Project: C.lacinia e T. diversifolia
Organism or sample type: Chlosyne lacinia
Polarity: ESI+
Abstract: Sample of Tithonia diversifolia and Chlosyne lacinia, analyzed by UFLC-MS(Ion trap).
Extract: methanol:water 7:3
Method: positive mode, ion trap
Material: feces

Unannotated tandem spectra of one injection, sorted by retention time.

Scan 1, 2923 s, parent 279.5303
productMz=149.117 height=38 / productMz=201.049 height=15 / productMz=201.238 height=3 / productMz=205.167 height=25 / productMz=219.121 height=100 / productMz=223.161 height=3 / productMz=233.042 height=5 / productMz=250.985 height=5 / productMz=256.002 height=5

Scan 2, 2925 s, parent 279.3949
productMz=149.125 height=40 / productMz=201.132 height=14 / productMz=205.156 height=25 / productMz=219.109 height=100 / productMz=242.898 height=3 / productMz=250.935 height=9 / productMz=251.930 height=3 / productMz=255.956 height=5 / productMz=261.977 height=4

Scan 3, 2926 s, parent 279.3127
productMz=149.144 height=43 / productMz=169.117 height=10 / productMz=183.211 height=3 / productMz=201.107 height=5 / productMz=205.016 height=10 / productMz=205.233 height=6 / productMz=219.131 height=100 / productMz=223.117 height=4

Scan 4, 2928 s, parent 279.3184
productMz=149.111 height=36 / productMz=191.150 height=4 / productMz=201.175 height=10 / productMz=205.199 height=29 / productMz=219.126 height=100 / productMz=223.216 height=5 / productMz=236.961 height=7 / productMz=251.007 height=4

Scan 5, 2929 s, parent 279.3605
productMz=149.140 height=48 / productMz=201.154 height=10 / productMz=204.861 height=10 / productMz=205.107 height=23 / productMz=219.117 height=100 / productMz=233.201 height=8 / productMz=237.273 height=4 / productMz=250.931 height=7 / productMz=255.966 height=6

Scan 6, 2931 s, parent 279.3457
productMz=128.117 height=4 / productMz=130.117 height=3 / productMz=149.141 height=41 / productMz=158.961 height=4 / productMz=173.077 height=3 / productMz=191.063 height=5 / productMz=200.836 height=4 / productMz=201.180 height=9 / productMz=205.096 height=28 / productMz=219.146 height=100 / productMz=250.930 height=7 / productMz=255.990 height=7

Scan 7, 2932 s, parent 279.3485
productMz=149.108 height=30 / productMz=201.072 height=14 / productMz=205.133 height=9 / productMz=219.111 height=100 / productMz=257.086 height=3

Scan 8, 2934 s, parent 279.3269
productMz=149.115 height=42 / productMz=201.109 height=9 / productMz=205.094 height=25 / productMz=219.118 height=100 / productMz=233.161 height=3 / productMz=237.992 height=4 / productMz=250.965 height=5 / productMz=260.288 height=7

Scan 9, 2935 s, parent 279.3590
productMz=149.139 height=50 / productMz=201.120 height=12 / productMz=205.144 height=10 / productMz=219.128 height=100 / productMz=220.211 height=6 / productMz=233.211 height=4 / productMz=236.992 height=3 / productMz=250.964 height=3 / productMz=262.040 height=3 / productMz=272.809 height=5

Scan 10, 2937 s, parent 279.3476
productMz=149.129 height=61 / productMz=201.147 height=18 / productMz=205.080 height=22 / productMz=219.112 height=100

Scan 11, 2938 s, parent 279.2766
productMz=149.117 height=36 / productMz=201.160 height=13 / productMz=205.105 height=19 / productMz=219.084 height=100 / productMz=255.961 height=6

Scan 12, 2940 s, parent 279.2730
productMz=149.092 height=60 / productMz=164.898 height=3 / productMz=201.071 height=16 / productMz=205.161 height=25 / productMz=219.123 height=100 / productMz=250.987 height=5

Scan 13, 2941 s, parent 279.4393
productMz=149.100 height=50 / productMz=191.055 height=3 / productMz=201.089 height=7 / productMz=201.254 height=3 / productMz=205.057 height=12 / productMz=219.145 height=100 / productMz=241.961 height=5 / productMz=261.208 height=3 / productMz=262.107 height=8 / productMz=268.930 height=3

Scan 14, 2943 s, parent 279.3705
productMz=137.178 height=4 / productMz=149.127 height=37 / productMz=167.023 height=7 / productMz=173.117 height=5 / productMz=191.088 height=4 / productMz=200.054 height=5 / productMz=201.171 height=13 / productMz=205.131 height=23 / productMz=215.179 height=5 / productMz=219.125 height=100 / productMz=250.984 height=4 / productMz=276.023 height=3

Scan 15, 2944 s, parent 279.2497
productMz=149.158 height=53 / productMz=191.056 height=3 / productMz=201.105 height=16 / productMz=205.146 height=26 / productMz=219.134 height=100

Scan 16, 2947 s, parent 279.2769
productMz=149.146 height=50 / productMz=173.175 height=5 / productMz=201.173 height=11 / productMz=205.090 height=22 / productMz=219.138 height=100 / productMz=243.171 height=4

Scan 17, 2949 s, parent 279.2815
productMz=149.114 height=53 / productMz=199.074 height=4 / productMz=201.150 height=21 / productMz=205.147 height=26 / productMz=219.106 height=100 / productMz=233.117 height=3 / productMz=274.898 height=4

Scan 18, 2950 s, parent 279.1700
productMz=149.142 height=35 / productMz=201.108 height=12 / productMz=205.129 height=16 / productMz=219.130 height=100 / productMz=237.265 height=5 / productMz=251.024 height=7 / productMz=255.960 height=11 / productMz=262.086 height=4

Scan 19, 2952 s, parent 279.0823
productMz=149.135 height=46 / productMz=201.113 height=12 / productMz=205.097 height=25 / productMz=219.137 height=100 / productMz=237.015 height=13 / productMz=237.958 height=3 / productMz=250.977 height=6 / productMz=255.950 height=8

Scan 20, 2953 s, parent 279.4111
productMz=149.127 height=37 / productMz=201.081 height=27 / productMz=205.116 height=25 / productMz=219.156 height=100 / productMz=223.137 height=4

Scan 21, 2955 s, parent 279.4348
productMz=149.087 height=47 / productMz=201.180 height=15 / productMz=205.122 height=19 / productMz=219.127 height=100 / productMz=237.916 height=5

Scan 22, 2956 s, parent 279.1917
productMz=149.128 height=47 / productMz=191.209 height=6 / productMz=201.135 height=12 / productMz=203.086 height=3 / productMz=204.895 height=17 / productMz=205.175 height=24 / productMz=219.131 height=100 / productMz=221.190 height=4 / productMz=237.867 height=7 / productMz=250.867 height=7 / productMz=255.978 height=19 / productMz=261.242 height=3

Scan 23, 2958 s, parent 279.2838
productMz=149.092 height=74 / productMz=173.152 height=3 / productMz=201.142 height=7 / productMz=204.859 height=5 / productMz=205.171 height=23 / productMz=219.125 height=100 / productMz=220.036 height=5 / productMz=237.992 height=5 / productMz=238.992 height=3 / productMz=250.893 height=4 / productMz=261.117 height=4

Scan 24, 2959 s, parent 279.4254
productMz=149.108 height=54 / productMz=201.110 height=14 / productMz=204.781 height=10 / productMz=205.162 height=26 / productMz=219.117 height=100 / productMz=221.148 height=5 / productMz=223.086 height=5 / productMz=250.931 height=16 / productMz=256.867 height=6 / productMz=262.117 height=4

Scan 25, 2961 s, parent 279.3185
productMz=149.133 height=63 / productMz=201.203 height=18 / productMz=204.833 height=10 / productMz=205.159 height=12 / productMz=219.135 height=100 / productMz=233.214 height=4 / productMz=237.012 height=4 / productMz=250.939 height=15 / productMz=255.952 height=8

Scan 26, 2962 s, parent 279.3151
productMz=149.089 height=71 / productMz=164.211 height=5 / productMz=201.161 height=13 / productMz=205.146 height=11 / productMz=219.124 height=100 / productMz=223.147 height=8 / productMz=237.117 height=4 / productMz=250.953 height=6 / productMz=261.304 height=5

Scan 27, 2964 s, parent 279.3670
productMz=149.138 height=41 / productMz=177.211 height=4 / productMz=201.094 height=11 / productMz=205.133 height=14 / productMz=219.090 height=100 / productMz=250.972 height=4

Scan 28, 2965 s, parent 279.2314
productMz=149.091 height=67 / productMz=201.136 height=17 / productMz=205.130 height=33 / productMz=219.140 height=100 / productMz=237.981 height=4 / productMz=250.936 height=8 / productMz=273.944 height=4

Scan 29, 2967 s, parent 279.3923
productMz=149.105 height=80 / productMz=179.086 height=3 / productMz=199.054 height=4 / productMz=201.152 height=5 / productMz=205.114 height=64 / productMz=219.137 height=100 / productMz=223.062 height=4 / productMz=223.253 height=3 / productMz=238.002 height=7 / productMz=238.930 height=4 / productMz=250.970 height=4 / productMz=251.189 height=4 / productMz=255.929 height=7

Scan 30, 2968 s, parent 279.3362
productMz=149.124 height=50 / productMz=201.084 height=14 / productMz=204.808 height=6 / productMz=205.121 height=25 / productMz=215.211 height=3 / productMz=219.123 height=100 / productMz=250.959 height=4
